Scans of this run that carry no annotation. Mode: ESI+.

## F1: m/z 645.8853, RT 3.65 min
645.8840 / 999
643.9103 / 246
643.4089 / 402
638.3739 / 112
637.8764 / 143
637.3717 / 284
635.9012 / 88
635.3986 / 164
634.8943 / 180
276.1619 / 54
254.1429 / 45
221.1362 / 65
210.1152 / 80
188.1039 / 63
177.1136 / 160
155.1008 / 43
144.0770 / 80
134.0907 / 68
133.0855 / 354
117.0923 / 41
89.0596 / 453
87.0427 / 42

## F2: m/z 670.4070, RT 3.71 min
668.8986 / 75
668.4062 / 150
667.8960 / 341
659.3856 / 64
529.3237 / 65
287.1803 / 77
276.1570 / 62
265.1615 / 116
243.1532 / 145
232.1268 / 88
221.1395 / 238
199.1246 / 93
188.1060 / 84
177.1124 / 650
155.0972 / 114
144.0744 / 77
133.0851 / 999
131.0754 / 54
124.0813 / 103
102.0714 / 89
89.0592 / 527
87.0452 / 114

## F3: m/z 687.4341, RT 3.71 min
687.4334 / 999
685.8752 / 133
684.3972 / 140
681.9235 / 206
681.3945 / 311
679.4235 / 485
678.9240 / 681
631.3778 / 128
580.3192 / 135
461.2727 / 153
317.7083 / 140
265.1722 / 160
254.1459 / 144
221.1390 / 331
199.1256 / 155
177.1134 / 530
166.0912 / 215
144.0780 / 140
133.0869 / 981
89.0587 / 882
87.0410 / 121
81.0346 / 130

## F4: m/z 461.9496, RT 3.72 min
459.2911 / 53
265.1679 / 67
254.1421 / 70
221.1406 / 187
210.1184 / 58
199.1274 / 101
190.1164 / 72
188.1040 / 63
178.1156 / 82
177.1120 / 571
166.0892 / 105
164.1030 / 75
155.1004 / 282
146.0938 / 220
134.0888 / 119
133.0856 / 999
131.0703 / 67
124.0820 / 380
102.0674 / 384
89.0595 / 965
87.0422 / 54
80.0545 / 366

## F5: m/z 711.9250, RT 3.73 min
711.9238 / 999
709.9515 / 482
709.4498 / 788
703.9099 / 142
703.4111 / 163
701.9426 / 94
701.4320 / 100
700.9352 / 224
681.8065 / 70
265.1694 / 115
254.1434 / 72
221.1422 / 56
205.1481 / 70
188.1039 / 56
185.1400 / 77
177.1104 / 295
146.0971 / 59
144.0752 / 167
133.0849 / 577
131.0844 / 89
89.0581 / 434
80.0545 / 102

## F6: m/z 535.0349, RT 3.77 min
535.0322 / 999
533.0367 / 66
513.6263 / 57
511.2705 / 79
350.9783 / 141
349.9812 / 78
348.9753 / 342
347.9699 / 95
319.9885 / 140
303.9892 / 195
302.9878 / 851
301.9762 / 96
300.9856 / 82
293.9523 / 75
278.9865 / 98
201.9621 / 129
188.0726 / 265
183.9517 / 255
177.1107 / 77
144.0854 / 108
133.0869 / 140
89.0600 / 116

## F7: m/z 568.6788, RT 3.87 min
563.3296 / 99
562.9948 / 153
525.3036 / 105
271.1756 / 113
254.1406 / 186
235.7936 / 88
232.1318 / 179
221.1366 / 269
215.1284 / 140
210.1187 / 283
199.1246 / 233
188.1041 / 296
177.1120 / 519
166.0891 / 183
155.0998 / 91
144.0792 / 307
133.0852 / 739
124.0825 / 148
102.0678 / 170
89.0594 / 999
87.0419 / 152
80.0548 / 126

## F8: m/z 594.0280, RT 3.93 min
592.3475 / 71
592.3071 / 84
591.3096 / 131
265.1661 / 109
243.1497 / 138
221.1382 / 364
210.1190 / 116
199.1243 / 384
188.1066 / 91
178.1149 / 112
177.1117 / 801
168.1055 / 94
166.0917 / 93
155.1005 / 250
133.0858 / 999
131.0727 / 97
124.0810 / 264
103.0415 / 68
102.0662 / 272
89.0604 / 913
87.0428 / 140
80.0536 / 85

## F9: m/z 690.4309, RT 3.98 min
690.4267 / 781
688.3383 / 156
673.4167 / 205
614.5949 / 110
613.7930 / 108
567.2446 / 108
411.2909 / 129
391.1882 / 92
361.8898 / 124
361.0205 / 89
259.1600 / 199
241.1387 / 89
230.1601 / 94
216.1344 / 156
215.1280 / 999
207.0793 / 86
196.0895 / 110
145.1049 / 92
133.0832 / 167
116.0801 / 86
115.0718 / 175
89.0583 / 135

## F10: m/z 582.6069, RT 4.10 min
580.3521 / 122
579.3372 / 110
423.2538 / 125
415.2532 / 101
270.8943 / 97
254.1447 / 122
232.1260 / 104
221.1362 / 192
199.1303 / 340
188.1020 / 141
177.1131 / 707
168.1113 / 164
166.0904 / 99
146.1000 / 107
144.0755 / 141
134.0906 / 112
133.0874 / 999
124.0810 / 145
102.0677 / 258
89.0601 / 503
87.0452 / 135
80.0546 / 128

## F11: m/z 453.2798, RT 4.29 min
453.2840 / 999
451.2472 / 117
404.3029 / 114
401.1356 / 94
397.3167 / 83
369.0870 / 94
347.1984 / 130
344.1491 / 75
331.1933 / 78
329.0790 / 83
314.0291 / 97
313.1669 / 89
249.1084 / 114
243.1533 / 75
192.1798 / 94
177.1068 / 80
166.0837 / 97
165.0897 / 186
133.0998 / 108
129.0696 / 92
91.0565 / 75
89.0592 / 86

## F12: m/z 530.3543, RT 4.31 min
530.3597 / 613
528.7939 / 181
528.7538 / 118
528.3309 / 175
513.3304 / 341
511.3190 / 106
481.2539 / 106
393.2148 / 139
330.9666 / 103
300.3584 / 130
276.1556 / 112
259.1103 / 109
183.1356 / 103
168.1102 / 118
149.0441 / 103
147.1032 / 106
144.1115 / 148
143.1053 / 999
133.0852 / 284
115.1177 / 106
103.0689 / 127
87.0428 / 226

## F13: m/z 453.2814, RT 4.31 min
453.2818 / 999
451.2614 / 107
415.4446 / 125
376.2535 / 110
335.1302 / 74
331.2149 / 86
325.1844 / 74
294.0399 / 143
268.8904 / 77
261.1587 / 95
260.0712 / 71
259.0004 / 74
257.0267 / 77
248.0204 / 80
229.1922 / 74
212.0984 / 104
191.1769 / 104
177.0960 / 107
162.0576 / 74
156.0774 / 95
146.0943 / 98
133.1024 / 83

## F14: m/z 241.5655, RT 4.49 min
225.0384 / 67
202.9742 / 72
192.0299 / 67
192.0067 / 65
191.0322 / 65
190.0328 / 999
189.0817 / 67
188.0712 / 234
178.0363 / 97
176.0182 / 94
175.0375 / 81
161.0703 / 103
158.0771 / 61
145.9775 / 83
142.0706 / 404
142.0320 / 193
125.0386 / 63
123.0905 / 70
120.0430 / 67
119.0167 / 182
114.0377 / 63
101.0055 / 105

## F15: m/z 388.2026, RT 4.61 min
386.2889 / 500
386.1605 / 416
381.0932 / 395
369.2356 / 541
360.3295 / 583
355.2658 / 604
341.1972 / 957
290.1637 / 395
268.1621 / 479
267.1603 / 916
254.9266 / 395
246.2206 / 562
227.1298 / 520
221.0742 / 583
215.0842 / 604
213.1361 / 916
204.0918 / 500
147.1185 / 999
136.0813 / 500
121.0647 / 395
117.0694 / 583
107.0856 / 416

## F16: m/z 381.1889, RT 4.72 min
381.1853 / 999
379.1646 / 186
379.0412 / 147
363.2690 / 96
362.2259 / 90
361.1765 / 72
345.2250 / 78
341.1141 / 90
321.1649 / 135
263.1666 / 72
260.8778 / 69
223.1325 / 81
222.1628 / 75
189.1313 / 72
183.1181 / 75
179.1423 / 90
149.0953 / 81
127.1096 / 75
127.0811 / 96
121.1035 / 81
98.9821 / 90
97.1092 / 99

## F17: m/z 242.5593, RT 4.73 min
211.0897 / 91
191.0380 / 91
190.0658 / 46
190.0335 / 999
188.0733 / 298
180.0457 / 107
178.0337 / 63
166.1083 / 51
161.0711 / 114
150.0607 / 46
143.0753 / 49
142.0686 / 491
142.0286 / 97
139.1081 / 55
137.0040 / 67
127.0445 / 84
120.0460 / 149
114.0405 / 49
113.0038 / 49
101.0053 / 226
100.0243 / 51
88.0765 / 43

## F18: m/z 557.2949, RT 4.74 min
557.2928 / 999
541.3959 / 220
527.2773 / 63
515.2780 / 70
511.9989 / 70
489.5137 / 72
467.3020 / 76
453.2568 / 80
453.1290 / 68
437.8741 / 63
380.1783 / 63
362.2248 / 70
352.1961 / 63
318.3446 / 61
309.1569 / 104
306.7065 / 68
261.8034 / 104
199.1069 / 70
196.0845 / 66
117.0926 / 110
89.0529 / 63
85.0659 / 76

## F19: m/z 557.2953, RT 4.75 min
557.2943 / 999
555.2628 / 104
542.4033 / 65
541.4013 / 115
536.2972 / 65
517.0125 / 67
512.0493 / 74
501.3049 / 82
473.2008 / 65
444.1826 / 63
425.7213 / 130
277.0929 / 61
261.2259 / 95
256.1344 / 61
254.1430 / 91
238.0836 / 61
185.1403 / 61
174.1244 / 67
143.0451 / 89
133.0860 / 71
103.0752 / 65
89.0572 / 71

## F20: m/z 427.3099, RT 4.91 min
425.2069 / 13
413.1483 / 10
411.2888 / 18
410.2783 / 40
409.2823 / 129
403.1881 / 14
388.3746 / 10
312.8874 / 12
303.2187 / 14
215.1670 / 13
178.1245 / 13
173.1428 / 23
172.1400 / 134
171.1382 / 999
149.1304 / 10
133.1002 / 11
89.0609 / 13

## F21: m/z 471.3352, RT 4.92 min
471.3379 / 47
469.2037 / 58
455.3123 / 10
454.3095 / 61
453.3047 / 189
409.1914 / 14
303.2119 / 21
221.1383 / 11
177.1110 / 17
173.1433 / 10
172.1415 / 111
171.1379 / 999
133.0848 / 23
89.0600 / 20

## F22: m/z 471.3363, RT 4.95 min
469.2054 / 41
454.3098 / 49
453.3050 / 122
221.1469 / 11
177.1136 / 15
172.1410 / 93
171.1382 / 999
151.0932 / 14
133.0866 / 14
89.0617 / 34

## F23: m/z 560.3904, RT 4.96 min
560.3894 / 24
558.3848 / 379
542.3615 / 47
541.3589 / 203
419.2243 / 19
303.2178 / 21
215.1661 / 10
177.1125 / 21
172.1415 / 108
171.1380 / 999
133.0858 / 59
127.1096 / 10
89.0605 / 64

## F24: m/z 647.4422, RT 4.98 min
647.4423 / 194
631.4150 / 26
630.4106 / 32
629.4136 / 111
507.2750 / 10
303.2150 / 16
265.1656 / 13
239.1483 / 11
215.1670 / 12
177.1155 / 25
175.0935 / 11
172.1433 / 118
171.1380 / 999
133.8514 / 10
133.0852 / 91
127.1116 / 20
89.0597 / 77

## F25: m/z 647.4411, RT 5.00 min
647.4429 / 153
645.3849 / 11
630.4182 / 33
629.4111 / 91
303.2099 / 11
221.1363 / 16
177.1097 / 25
172.1408 / 100
171.1381 / 999
133.0871 / 48
90.0614 / 12
89.0597 / 72

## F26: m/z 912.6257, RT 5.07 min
912.6255 / 999
910.5894 / 224
909.5753 / 86
881.1407 / 91
708.2688 / 126
426.3029 / 114
374.2511 / 163
300.2177 / 84
298.2046 / 121
261.1622 / 238
253.1898 / 93
242.1865 / 84
227.1694 / 109
199.1503 / 126
197.1696 / 119
185.1285 / 109
180.0838 / 93
177.1141 / 109
171.1405 / 158
133.0865 / 121
129.1048 / 119
83.0490 / 84

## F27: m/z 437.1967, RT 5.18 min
437.1924 / 999
432.1707 / 164
431.1546 / 145
421.7019 / 115
420.2677 / 89
417.1772 / 118
412.1313 / 95
409.1524 / 118
408.1195 / 125
407.4055 / 102
405.1373 / 99
379.0824 / 82
357.1393 / 207
345.0787 / 102
325.2664 / 89
319.0108 / 92
297.2422 / 115
285.2481 / 89
277.0121 / 158
243.1247 / 138
177.1047 / 92
156.0916 / 108

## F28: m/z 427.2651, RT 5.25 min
425.2417 / 66
425.2044 / 41
408.2595 / 151
405.1752 / 52
387.1538 / 43
365.2031 / 89
357.1497 / 40
343.1376 / 38
341.1402 / 49
286.2468 / 180
285.2425 / 999
280.2625 / 44
254.2467 / 166
247.2244 / 46
247.2042 / 52
216.0711 / 46
191.1438 / 46
131.0823 / 37
99.1233 / 49
95.0877 / 50
93.0721 / 40
85.1016 / 43

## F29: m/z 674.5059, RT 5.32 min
674.5144 / 999
657.4929 / 645
561.3447 / 255
441.0063 / 241
412.2565 / 305
370.2901 / 248
359.2225 / 305
359.1407 / 276
358.1519 / 369
358.1313 / 298
357.1459 / 687
227.1475 / 234
200.1739 / 340
198.1571 / 241
185.1297 / 234
185.0921 / 248
159.0776 / 234
133.0856 / 234
131.0673 / 255
121.0729 / 283
117.0896 / 397
87.0447 / 241

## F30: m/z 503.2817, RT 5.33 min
503.2826 / 999
501.3147 / 130
501.2622 / 98
486.4034 / 68
457.2816 / 64
440.1508 / 84
421.3018 / 64
367.2087 / 80
325.1913 / 88
311.2511 / 78
307.1693 / 68
247.1668 / 114
247.1178 / 84
243.1465 / 76
223.1417 / 64
211.1499 / 68
208.0911 / 62
161.0404 / 64
135.1178 / 118
123.0783 / 116
103.0459 / 98
95.0850 / 94

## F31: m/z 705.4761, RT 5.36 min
405.1641 / 43
395.2675 / 46
384.2488 / 42
375.2853 / 111
371.1667 / 48
359.2822 / 62
358.2797 / 292
357.2803 / 999
355.2609 / 148
339.2720 / 59
321.2545 / 60
257.1902 / 56
239.1893 / 66
229.1590 / 45
195.1368 / 71
176.1526 / 41
175.1507 / 73
172.1250 / 45
171.1166 / 60
161.1290 / 42
149.1335 / 41
141.0741 / 46

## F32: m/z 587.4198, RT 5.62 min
587.4191 / 122
585.2693 / 13
584.2768 / 30
570.3931 / 41
569.3889 / 122
524.2513 / 12
331.2468 / 11
243.1979 / 11
201.1732 / 20
200.1725 / 136
199.1696 / 999
177.1120 / 23
133.0867 / 38
89.0602 / 45

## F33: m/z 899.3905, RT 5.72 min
899.3929 / 999
897.4069 / 620
896.3945 / 125
895.4977 / 121
841.3529 / 128
840.3643 / 116
839.3735 / 642
838.3835 / 176
837.3918 / 217
817.4891 / 123
720.3329 / 154
543.2982 / 123
397.2365 / 152
375.2322 / 123
313.2828 / 121
278.1975 / 145
277.1912 / 200
197.1330 / 181
183.1132 / 121
177.0879 / 145
157.1001 / 133
117.0698 / 113

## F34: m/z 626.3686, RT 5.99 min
626.3737 / 100
624.3075 / 103
624.0321 / 283
623.3060 / 266
623.0341 / 999
622.0294 / 53
578.3620 / 52
563.2815 / 55
542.0083 / 58
541.0068 / 79
477.9907 / 70
292.3029 / 49
287.9507 / 44
286.0702 / 73
269.9365 / 50
247.9362 / 54
246.9180 / 50
245.9361 / 57
243.9404 / 44
221.1347 / 40
133.0869 / 56
89.0594 / 80

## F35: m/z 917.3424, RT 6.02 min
914.4427 / 61
913.4417 / 52
863.3981 / 47
857.4301 / 53
803.1664 / 41
579.1514 / 161
578.1367 / 339
577.1364 / 999
565.3453 / 46
483.3180 / 55
424.2879 / 54
385.0893 / 90
305.2194 / 43
209.1348 / 47
199.1459 / 61
193.0477 / 130
166.0958 / 47
157.1006 / 47
149.0214 / 119
118.0718 / 47
117.0724 / 53
105.0702 / 75

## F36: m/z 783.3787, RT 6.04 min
783.3826 / 999
781.5048 / 80
781.4037 / 660
780.3989 / 108
779.5103 / 61
779.4062 / 136
725.3497 / 66
723.3535 / 154
721.3914 / 119
719.3614 / 114
603.3098 / 150
541.3156 / 58
481.2896 / 96
423.2471 / 70
421.2714 / 90
239.1817 / 63
237.1438 / 56
177.1129 / 60
171.1405 / 66
145.0981 / 67
133.0853 / 108
89.0568 / 61

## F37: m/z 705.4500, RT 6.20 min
703.9489 / 107
703.5029 / 195
703.4437 / 228
702.9434 / 347
702.4999 / 356
685.4723 / 59
507.2754 / 35
291.2318 / 75
265.1650 / 43
247.2063 / 55
243.1528 / 42
228.2047 / 171
227.2004 / 999
221.1383 / 86
199.1262 / 44
177.1123 / 138
155.0993 / 32
133.0858 / 224
121.0651 / 40
89.0597 / 223
87.0434 / 39
85.1015 / 33

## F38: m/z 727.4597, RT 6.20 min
725.4608 / 262
724.9582 / 346
716.9511 / 33
716.4454 / 30
451.2313 / 26
407.2003 / 24
359.2781 / 29
291.2314 / 57
265.1649 / 38
247.2062 / 74
243.1531 / 46
228.2037 / 129
227.2005 / 999
221.1392 / 81
199.1242 / 31
177.1125 / 122
165.0909 / 22
155.0978 / 29
133.0856 / 184
124.0806 / 30
89.0598 / 183
87.0438 / 40

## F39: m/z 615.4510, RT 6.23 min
615.4512 / 109
598.4227 / 44
597.4202 / 99
419.2246 / 14
291.2318 / 12
229.2072 / 17
228.2042 / 145
227.2006 / 999
221.1386 / 14
177.1112 / 34
133.0860 / 91
89.0596 / 101
87.0440 / 12

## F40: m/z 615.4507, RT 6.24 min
615.4506 / 195
598.4250 / 58
597.4208 / 172
419.2243 / 11
243.1524 / 12
229.2068 / 12
228.2038 / 151
227.2008 / 999
221.1385 / 17
177.1124 / 47
133.0860 / 70
89.0594 / 73

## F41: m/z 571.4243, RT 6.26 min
571.4243 / 125
555.4031 / 15
554.3977 / 62
553.3946 / 186
359.2795 / 12
229.2060 / 19
228.2045 / 148
227.2008 / 999
221.1389 / 17
177.1120 / 45
133.0858 / 63
89.0595 / 52

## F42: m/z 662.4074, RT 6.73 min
662.4102 / 999
660.3872 / 387
656.6468 / 381
607.3438 / 468
606.3517 / 341
605.3738 / 606
603.3373 / 422
585.3577 / 422
544.3410 / 381
525.3425 / 722
487.3022 / 502
485.3051 / 352
465.3229 / 583
285.2552 / 497
189.1595 / 393
168.1074 / 387
161.1334 / 508
149.1006 / 352
145.1020 / 502
133.0974 / 324
117.0907 / 375
89.0614 / 693

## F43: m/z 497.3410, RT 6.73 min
497.3438 / 379
495.2918 / 999
495.1989 / 28
436.2752 / 101
435.2708 / 291
376.2532 / 39
375.2491 / 169
333.7281 / 36
317.1205 / 29
315.2355 / 34
259.2435 / 34
255.2310 / 115
234.2371 / 58
233.2265 / 38
177.1622 / 44
175.1485 / 46
163.1452 / 37
160.0437 / 28
151.1551 / 34
149.1306 / 32
95.0855 / 70
85.0308 / 38

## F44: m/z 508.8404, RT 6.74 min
508.8348 / 99
507.2931 / 794
506.3181 / 176
506.2910 / 153
505.8144 / 81
500.8285 / 97
447.2658 / 165
387.2508 / 99
384.2284 / 95
337.7339 / 97
327.2336 / 77
261.8745 / 83
256.2353 / 595
255.2311 / 999
238.1906 / 110
227.2077 / 79
221.1398 / 113
217.1047 / 99
177.1125 / 212
133.0859 / 331
89.0582 / 230
87.0431 / 158

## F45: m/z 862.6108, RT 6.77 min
862.6084 / 404
860.5644 / 13
858.5731 / 19
845.5999 / 19
830.4863 / 14
754.7676 / 15
719.0052 / 14
639.3625 / 31
300.2770 / 15
299.2516 / 16
257.2338 / 19
256.2342 / 183
255.2312 / 999
255.1790 / 13
254.7489 / 14
177.1132 / 63
171.1187 / 13
135.1167 / 17
133.0866 / 155
117.0639 / 19
89.0583 / 30
87.0435 / 18

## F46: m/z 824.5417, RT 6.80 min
824.5424 / 999
821.5162 / 16
820.5825 / 15
595.3303 / 31
257.2386 / 18
256.2328 / 17
255.2303 / 30
133.0858 / 14

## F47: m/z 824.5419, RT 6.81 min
824.5434 / 999
821.5891 / 20
820.5834 / 17
595.3346 / 19
256.2359 / 39
255.2317 / 40

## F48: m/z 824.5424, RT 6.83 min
824.5427 / 999
822.0597 / 14
820.5894 / 25
596.3600 / 13
595.3301 / 41
257.2351 / 13
256.2390 / 34
255.2316 / 25
133.0873 / 13

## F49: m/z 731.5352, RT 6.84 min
731.5362 / 312
714.5127 / 32
713.5078 / 114
671.4000 / 11
507.2787 / 26
387.3119 / 11
299.2611 / 13
257.2390 / 20
256.2350 / 180
255.2322 / 999
221.1381 / 11
177.1118 / 27
133.0853 / 55
89.0595 / 58

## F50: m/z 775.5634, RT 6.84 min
775.5587 / 155
759.5640 / 11
758.5308 / 13
757.5342 / 55
551.3007 / 15
387.3090 / 18
343.2833 / 10
299.2528 / 11
257.2385 / 13
256.2353 / 166
255.2317 / 999
255.1799 / 14
177.1105 / 27
133.0852 / 68
89.0590 / 55

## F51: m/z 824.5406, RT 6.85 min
824.5436 / 999
822.5934 / 18
821.5214 / 15
821.4555 / 15
820.5954 / 25
795.4769 / 13
595.3328 / 30
257.2383 / 24
256.2363 / 28
255.2319 / 52
133.0850 / 16
89.0594 / 31

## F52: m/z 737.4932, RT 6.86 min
737.4938 / 103
735.4867 / 999
507.2748 / 13

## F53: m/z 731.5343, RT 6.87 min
731.5358 / 149
715.5143 / 10
713.5049 / 77
507.2820 / 21
256.2357 / 137
255.2321 / 999
221.1394 / 12
177.1137 / 17
133.0858 / 63
89.0596 / 59

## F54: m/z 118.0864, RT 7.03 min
118.0867 / 999
89.0613 / 49

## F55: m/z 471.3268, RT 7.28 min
471.3321 / 999
469.3575 / 44
468.3577 / 74
458.6971 / 38
411.2992 / 50
381.2256 / 52
355.2891 / 54
345.2512 / 41
307.2622 / 47
306.8492 / 41
295.2484 / 38
281.2087 / 57
249.1809 / 47
231.2089 / 72
223.1119 / 35
183.1113 / 63
175.1137 / 47
133.0871 / 77
131.0290 / 54
121.0667 / 49
109.1033 / 49
89.0545 / 42

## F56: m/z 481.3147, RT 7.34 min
479.3356 / 210
479.2969 / 57
478.8025 / 44
475.3084 / 45
470.8247 / 46
465.3808 / 46
443.3590 / 54
441.2722 / 48
407.0204 / 44
285.2848 / 46
284.2679 / 261
283.2643 / 999
239.2399 / 46
185.1384 / 48
177.1058 / 57
175.1008 / 49
144.0782 / 42
135.1120 / 45
133.0851 / 312
131.0684 / 64
113.0631 / 50
89.0615 / 202

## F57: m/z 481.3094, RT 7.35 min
481.3083 / 999
479.3950 / 40
479.3264 / 87
473.2769 / 27
465.3859 / 29
353.2243 / 26
351.2619 / 29
285.2731 / 48
284.2692 / 127
283.2648 / 820
177.1128 / 154
175.0987 / 29
159.0806 / 26
145.1013 / 28
135.0985 / 41
133.0856 / 139
124.0800 / 27
123.1171 / 27
119.0889 / 33
89.0601 / 165
87.0505 / 26
85.1009 / 34

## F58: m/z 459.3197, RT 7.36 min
457.3520 / 750
457.1754 / 64
456.7809 / 64
412.9644 / 74
310.3025 / 58
284.2639 / 224
283.2625 / 999
281.2458 / 60
239.1520 / 48
231.1462 / 83
221.1363 / 109
197.1511 / 48
187.1136 / 67
186.1191 / 62
177.1102 / 120
165.0944 / 49
162.0872 / 53
149.1303 / 46
133.0862 / 281
131.0828 / 55
109.0989 / 46
89.0611 / 387

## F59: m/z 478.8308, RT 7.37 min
431.3149 / 116
413.3777 / 91
382.2558 / 91
361.3053 / 88
345.1542 / 119
284.2672 / 196
283.2689 / 999
283.2188 / 140
266.1635 / 102
244.9582 / 95
243.2001 / 84
232.1255 / 102
221.1382 / 102
177.1123 / 88
168.0148 / 105
165.0898 / 88
165.0517 / 81
161.0952 / 102
133.0834 / 168
124.0774 / 126
89.0690 / 140
87.0416 / 109

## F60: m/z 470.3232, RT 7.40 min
466.2010 / 156
420.4422 / 191
351.1873 / 161
322.3098 / 472
303.1331 / 181
284.2763 / 211
283.2631 / 999
267.1390 / 261
235.2411 / 161
219.1985 / 156
209.1441 / 176
205.1001 / 653
199.1574 / 176
189.0721 / 196
188.1040 / 151
188.0724 / 301
183.9959 / 166
166.0935 / 156
159.0970 / 161
153.0283 / 161
95.0857 / 156
83.0882 / 176

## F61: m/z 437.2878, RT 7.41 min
437.2853 / 999
435.3080 / 146
434.7679 / 37
417.3347 / 61
390.2327 / 46
381.3006 / 46
378.2748 / 38
377.2694 / 223
341.0436 / 39
290.1785 / 45
284.2681 / 73
283.2632 / 363
280.2769 / 41
267.1482 / 37
261.2504 / 45
221.1367 / 37
178.0656 / 47
172.9902 / 41
133.0823 / 74
123.1222 / 42
116.9900 / 62
98.9827 / 272

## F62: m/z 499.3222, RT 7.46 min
499.3228 / 999
497.3500 / 138
467.1826 / 81
441.3267 / 146
406.7600 / 86
395.2096 / 91
357.3353 / 86
323.2541 / 91
270.1975 / 81
261.2632 / 88
259.2015 / 75
255.2332 / 108
241.1059 / 81
233.1900 / 88
233.0806 / 101
210.1143 / 118
112.8483 / 108
109.0993 / 141
98.9752 / 83
93.0697 / 83
87.0447 / 75
83.0490 / 78

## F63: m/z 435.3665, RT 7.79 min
433.2950 / 64
428.0707 / 47
415.3578 / 132
414.3474 / 107
387.3601 / 56
299.0934 / 43
298.2822 / 51
281.1216 / 45
255.2311 / 56
197.0141 / 62
180.0606 / 53
178.9981 / 103
178.9388 / 47
175.1475 / 45
165.0874 / 43
152.0785 / 105
147.1160 / 49
124.0821 / 47
123.1224 / 43
117.0042 / 72
98.9833 / 999
83.9522 / 45

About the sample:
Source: Homo sapiens
Acquired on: maXis impact HD
Preparation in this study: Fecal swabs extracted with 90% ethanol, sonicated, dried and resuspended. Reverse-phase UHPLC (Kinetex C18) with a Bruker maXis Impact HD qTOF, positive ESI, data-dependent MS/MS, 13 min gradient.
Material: stool (fecal swab)
Extract: 90% ethanol-water
Method: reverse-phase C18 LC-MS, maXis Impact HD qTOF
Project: American Gut Phase 1 - Metabolomics
MassIVE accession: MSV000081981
